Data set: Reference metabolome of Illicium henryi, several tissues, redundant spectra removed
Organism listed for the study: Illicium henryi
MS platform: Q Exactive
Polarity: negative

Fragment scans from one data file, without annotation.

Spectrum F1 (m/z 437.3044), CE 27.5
59.0139 100
65.0757 13
101.9075 13
241.9707 15
358.2069 14

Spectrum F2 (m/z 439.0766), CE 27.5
78.9590 26
96.9601 100
96.9696 49

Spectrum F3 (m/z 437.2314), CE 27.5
51.9437 13
59.0140 48
216.2493 13
239.1643 100
404.7397 15
437.2332 66

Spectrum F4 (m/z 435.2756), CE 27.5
59.0137 2
167.1078 100

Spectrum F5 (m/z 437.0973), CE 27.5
78.9591 2
96.9601 100

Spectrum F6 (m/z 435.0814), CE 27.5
59.0139 6
78.9592 3
79.9576 3
96.9601 100

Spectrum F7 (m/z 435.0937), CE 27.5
69.0345 7
93.0342 2
95.0136 2
97.0291 5
107.0503 15
109.0297 9
121.0296 19
122.0372 12
123.0088 13
123.0448 6
124.0166 35
125.0244 80
137.0234 5
149.9960 57
150.0322 4
151.0033 4
151.0393 2
168.0064 85
169.0146 8
177.0187 7
189.0195 15
190.0272 2
191.0343 2
217.0140 10
229.0872 18
273.0766 9
341.0669 21
417.0793 2
435.0898 100

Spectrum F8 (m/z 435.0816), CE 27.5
59.0139 2
96.9601 100

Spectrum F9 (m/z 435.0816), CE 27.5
59.0139 2
96.9601 100

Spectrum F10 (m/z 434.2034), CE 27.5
61.9883 100

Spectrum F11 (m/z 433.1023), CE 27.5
78.9590 2
96.9601 100

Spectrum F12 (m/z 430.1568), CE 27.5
61.9883 100
96.9602 4

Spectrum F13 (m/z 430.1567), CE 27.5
59.0139 4
61.9883 100

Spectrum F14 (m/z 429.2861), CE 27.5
59.0138 100

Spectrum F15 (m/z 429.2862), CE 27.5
59.0139 100

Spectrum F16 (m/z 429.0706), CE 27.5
96.9600 100

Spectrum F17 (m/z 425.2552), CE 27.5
59.0139 100
83.0502 6
179.1077 2

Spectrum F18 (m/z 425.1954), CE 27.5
59.0140 71
76.9793 19
96.9600 23
110.0681 17
260.9796 19
277.0432 21
425.1939 100

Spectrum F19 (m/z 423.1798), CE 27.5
52.9587 10
57.9296 10
59.0140 19
61.9883 16
71.0138 12
100.0819 13
129.8875 11
157.8101 12
276.0534 13
423.1805 100

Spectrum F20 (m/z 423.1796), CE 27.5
53.9967 19
59.0140 33
151.0034 19
181.9471 18
194.1487 18
208.9915 27
251.3022 18
423.1808 100

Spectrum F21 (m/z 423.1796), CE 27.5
53.9967 19
59.0140 33
151.0034 19
181.9471 18
194.1487 18
208.9915 27
251.3022 18
423.1808 100

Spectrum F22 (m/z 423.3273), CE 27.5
205.1600 100
423.3276 44

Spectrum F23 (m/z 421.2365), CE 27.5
163.1130 100
339.2335 45

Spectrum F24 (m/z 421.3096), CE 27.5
50.1907 74
57.1526 76
78.8299 100
80.8241 83

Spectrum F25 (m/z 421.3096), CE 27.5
54.8284 99
97.3518 74
98.3885 100
99.2636 68
120.8547 75
145.2840 76
314.7982 80
344.6926 91

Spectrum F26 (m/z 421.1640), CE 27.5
59.0139 3
135.9953 4
183.8917 4
200.8215 4
229.8800 4
421.1642 100

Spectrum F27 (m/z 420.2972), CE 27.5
59.0139 11
60.0172 2
61.0181 3
61.9884 100

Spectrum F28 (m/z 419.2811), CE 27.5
167.1078 100

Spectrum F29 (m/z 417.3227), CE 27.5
59.0139 100

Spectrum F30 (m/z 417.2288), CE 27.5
59.0138 100

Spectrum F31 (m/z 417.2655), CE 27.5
59.0139 3
165.0921 100

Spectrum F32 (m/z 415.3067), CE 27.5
59.0139 100

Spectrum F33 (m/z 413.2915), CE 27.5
59.0139 100

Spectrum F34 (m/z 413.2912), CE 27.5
59.0139 100

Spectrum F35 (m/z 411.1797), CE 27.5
59.0139 56
108.0216 31
135.0815 100
152.0122 28
169.9390 25
256.8152 29
328.3042 27
354.9289 28
411.1846 25

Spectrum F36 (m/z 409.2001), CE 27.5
59.0139 15
61.9882 100
81.0610 9
92.1079 9
157.0883 9
236.8875 10
409.2001 18

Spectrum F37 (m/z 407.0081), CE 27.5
59.0139 6
73.0295 3
99.9259 10
116.9287 100
117.0194 3
347.1711 2

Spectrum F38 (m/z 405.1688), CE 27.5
59.0139 43
75.0015 30
96.0848 21
101.9213 22
106.9146 25
121.0302 25
405.1675 100

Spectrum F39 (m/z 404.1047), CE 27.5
61.9884 100

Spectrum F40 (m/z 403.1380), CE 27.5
59.0137 8
96.9600 100
102.9859 36
199.0980 18
348.9931 8
403.1376 30
